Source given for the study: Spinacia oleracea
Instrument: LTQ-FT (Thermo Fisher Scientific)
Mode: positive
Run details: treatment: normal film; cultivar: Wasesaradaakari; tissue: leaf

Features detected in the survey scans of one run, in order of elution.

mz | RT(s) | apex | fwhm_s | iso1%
691.054 | 1396 | 2.4e4 | 27 | -
614.274 | 1396 | 2.3e4 | 11 | -
789.774 | 1396 | 2.0e4 | 25 | -
552.846 | 1396 | 2.0e4 | 11 | -
502.593 | 1396 | 1.5e4 | 18 | -
425.272 | 1396 | 1.4e4 | 11 | -
368.570 | 1396 | 1.0e4 | 29 | -
377.218 | 1396 | 9.2e3 | 8 | -
539.271 | 1398 | 1.3e4 | 8 | -
839.337 | 1400 | 2.6e4 | 7 | 45
473.202 | 1400 | 1.7e4 | 11 | -
551.353 | 1400 | 1.5e4 | 49 | 49
666.262 | 1400 | 1.0e4 | 13 | -
249.206 | 1400 | 9.3e3 | 25 | -
614.267 | 1402 | 1.6e4 | 12 | -
520.234 | 1402 | 1.2e4 | 11 | -
650.238 | 1402 | 8.5e3 | 11 | -
694.163 | 1403 | 1.6e4 | 15 | 39
425.279 | 1403 | 1.3e4 | 31 | -
460.723 | 1403 | 1.2e4 | 51 | -
970.691 | 1403 | 1.0e4 | 8 | -
519.208 | 1403 | 9.2e3 | 15 | -
1069.342 | 1405 | 2.9e4 | 8 | 53
827.408 | 1405 | 2.4e4 | 10 | 39
691.073 | 1405 | 2.3e4 | 19 | -
808.996 | 1405 | 1.6e4 | 10 | -
1135.523 | 1405 | 1.6e4 | 6 | -
970.791 | 1405 | 1.4e4 | 10 | -
882.359 | 1405 | 1.4e4 | 10 | -
882.268 | 1405 | 1.2e4 | 12 | -
610.213 | 1405 | 9.3e3 | 29 | 55
579.208 | 1407 | 3.2e4 | 8 | 25
1298.606 | 1407 | 2.4e4 | 10 | 44
294.596 | 1407 | 2.2e4 | 8 | -
581.115 | 1407 | 1.9e4 | 8 | -
559.182 | 1407 | 1.6e4 | 8 | -
695.365 | 1407 | 1.6e4 | 10 | -
394.900 | 1407 | 1.3e4 | 12 | -
519.333 | 1407 | 1.2e4 | 8 | -
196.401 | 1407 | 1.2e4 | 8 | -
1114.016 | 1407 | 1.2e4 | 8 | -
1215.482 | 1407 | 1.2e4 | 10 | -
1119.526 | 1407 | 1.1e4 | 8 | 65
970.490 | 1407 | 1.1e4 | 12 | -
970.393 | 1407 | 1.1e4 | 10 | -
1196.391 | 1407 | 9.3e3 | 13 | -
1078.213 | 1407 | 8.8e3 | 8 | -
1149.536 | 1409 | 2.0e4 | 10 | 73
691.087 | 1409 | 1.9e4 | 15 | -
614.307 | 1409 | 1.9e4 | 12 | -
882.449 | 1409 | 1.7e4 | 14 | -
1105.721 | 1409 | 1.6e4 | 15 | -
809.246 | 1409 | 1.3e4 | 10 | -
381.036 | 1409 | 1.2e4 | 85 | -
882.539 | 1409 | 1.2e4 | 14 | -
460.735 | 1409 | 1.1e4 | 22 | -
394.917 | 1409 | 1.1e4 | 31 | -
502.616 | 1409 | 1.0e4 | 15 | -
949.263 | 1411 | 2.3e4 | 8 | -
552.853 | 1411 | 1.7e4 | 14 | -
769.403 | 1411 | 1.5e4 | 8 | -
484.186 | 1413 | 1.9e4 | 9 | -
1043.492 | 1413 | 1.7e4 | 7 | 91
1075.434 | 1413 | 1.4e4 | 7 | 53
502.592 | 1413 | 1.3e4 | 7 | -
826.306 | 1413 | 8.5e3 | 15 | -
935.248 | 1415 | 1.0e4 | 9 | -
249.206 | 1415 | 8.7e3 | 16 | -
639.241 | 1417 | 1.7e4 | 11 | -
1018.321 | 1417 | 9.6e3 | 7 | -
811.920 | 1419 | 3.0e4 | 77 | -
614.296 | 1419 | 2.1e4 | 13 | -
691.081 | 1419 | 2.1e4 | 14 | -
477.322 | 1419 | 1.8e4 | 7 | -
789.804 | 1419 | 1.8e4 | 9 | -
552.868 | 1419 | 1.8e4 | 13 | -
502.607 | 1419 | 1.4e4 | 16 | -
1105.708 | 1419 | 1.3e4 | 11 | -
1382.117 | 1419 | 1.2e4 | 12 | -
541.282 | 1419 | 1.2e4 | 76 | -
460.726 | 1419 | 1.2e4 | 11 | -
394.909 | 1419 | 1.2e4 | 26 | -
425.287 | 1419 | 1.2e4 | 14 | -
459.311 | 1420 | 2.0e4 | 9 | 26
839.372 | 1420 | 1.9e4 | 11 | 35
425.283 | 1422 | 1.1e4 | 12 | -
1177.494 | 1424 | 2.8e4 | 7 | -
1383.612 | 1424 | 1.3e4 | 7 | -
266.233 | 1424 | 9.8e3 | 33 | -
691.100 | 1426 | 1.7e4 | 20 | -
614.314 | 1426 | 1.6e4 | 12 | -
463.306 | 1426 | 1.3e4 | 7 | -
308.001 | 1426 | 1.2e4 | 37 | -
309.998 | 1426 | 1.2e4 | 56 | -
509.130 | 1428 | 2.7e4 | 7 | 23
1124.686 | 1428 | 1.6e4 | 39 | -
965.259 | 1428 | 8.5e3 | 9 | -
236.184 | 1429 | 2.2e4 | 24 | -
691.054 | 1429 | 1.9e4 | 17 | -
614.268 | 1429 | 1.8e4 | 18 | -
